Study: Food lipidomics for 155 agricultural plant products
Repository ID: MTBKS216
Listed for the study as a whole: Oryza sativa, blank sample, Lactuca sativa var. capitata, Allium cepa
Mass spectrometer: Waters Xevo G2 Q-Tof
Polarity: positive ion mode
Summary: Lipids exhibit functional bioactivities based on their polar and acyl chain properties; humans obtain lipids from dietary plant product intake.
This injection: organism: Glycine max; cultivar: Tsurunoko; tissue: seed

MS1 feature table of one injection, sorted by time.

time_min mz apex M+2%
11.19 444.4068 8.4e2 -
11.19 183.1032 7.2e2 -
11.19 1006.9141 5.5e2 -
11.20 188.9578 1.3e3 -
11.20 190.9603 1.2e3 -
11.20 1033.9479 1.1e3 -
11.22 1032.9489 9.4e2 -
11.22 979.9019 5.4e2 -
11.23 992.9542 6.8e2 -
11.23 1018.9464 5.8e2 -
11.23 413.2647 5.5e2 -
11.25 899.8032 6.6e2 -
11.25 995.9067 5.9e2 -
11.26 1079.9775 7.4e2 -
11.27 327.0104 5.8e2 -
11.29 1002.9461 1.3e3 -
11.29 1059.9644 9.8e2 -
11.29 1105.0105 7.0e2 -
11.29 901.8156 6.9e2 -
11.29 1062.9579 5.6e2 -
11.29 199.1686 5.5e2 -
11.30 1009.8575 2.0e3 -
11.30 1011.8604 7.7e2 -
11.30 217.1082 7.0e2 -
11.30 895.7512 6.4e2 -
11.31 117.0916 6.0e2 -
11.32 995.8849 1.1e3 -
11.32 1017.9496 1.0e3 -
11.32 444.4016 7.7e2 -
11.33 1058.9612 7.7e2 -
11.34 874.7705 7.0e2 -
11.34 428.3853 6.5e2 -
11.34 963.9273 5.6e2 -
11.35 1010.8608 1.5e3 -
11.35 171.1498 8.4e2 -
11.35 1002.9576 5.9e2 -
11.36 900.8218 1.3e3 -
11.36 449.3355 1.2e3 -
11.36 872.7763 9.9e2 -
11.36 716.5182 6.5e2 -
11.37 714.5074 1.5e3 -
11.37 371.3116 8.2e2 -
11.37 695.4740 8.1e2 -
11.37 1002.9095 5.7e2 -
11.39 227.1290 8.4e2 -
11.40 1055.9614 9.9e2 -
11.40 169.0840 9.3e2 -
11.40 155.1078 6.0e2 -
11.41 211.1338 9.8e2 -
11.41 293.1727 6.5e2 -
11.41 978.9081 5.9e2 -
11.42 444.4094 6.1e2 -
11.42 171.1028 5.4e2 -
11.43 392.2923 2.3e3 -
11.43 1030.9767 1.1e3 -
11.43 715.5093 8.4e2 -
11.43 267.1573 7.4e2 -
11.43 899.7937 1.0e3 -
11.43 267.1498 6.1e2 -
11.43 237.1743 5.5e2 -
11.44 1018.9587 1.0e3 -
11.44 1019.9034 7.5e2 -
11.44 207.1578 6.1e2 -
11.44 226.1818 5.8e2 -
11.44 441.2970 8.6e2 -
11.44 183.1021 8.0e2 -
11.44 874.7826 9.9e2 -
11.45 902.8124 1.2e3 -
11.45 129.1072 6.9e2 -
11.45 111.0912 6.8e2 -
11.45 167.1074 6.3e2 -
11.45 877.8036 5.5e2 -
11.45 897.7660 1.2e3 -
11.45 876.7826 8.3e2 -
11.45 139.0483 5.6e2 -
11.46 225.1091 7.7e2 -
11.46 195.1247 7.0e2 -
11.46 690.5086 1.0e3 -
11.46 346.2807 6.7e2 -
11.46 981.9017 5.8e2 -
11.47 188.9577 1.4e3 -
11.47 399.3466 1.3e3 -
11.47 444.3989 1.1e3 -
11.47 420.3151 1.9e3 -
11.47 981.8834 7.7e2 -
11.48 211.1352 8.5e2 -
11.48 227.1299 8.8e2 -
11.48 280.1633 5.4e2 -
11.48 420.3187 1.2e3 -
11.48 1043.9617 5.9e2 -
11.49 716.5066 7.0e2 -
11.49 169.1247 5.9e2 -
11.49 896.7727 2.0e3 -
11.49 874.7796 1.9e3 -
11.49 251.1862 1.9e3 -
11.49 894.7576 1.8e3 -
11.49 872.7810 1.6e3 -
11.49 1003.9380 1.4e3 -
11.49 848.7737 8.4e2 -
11.50 981.8631 6.2e2 -
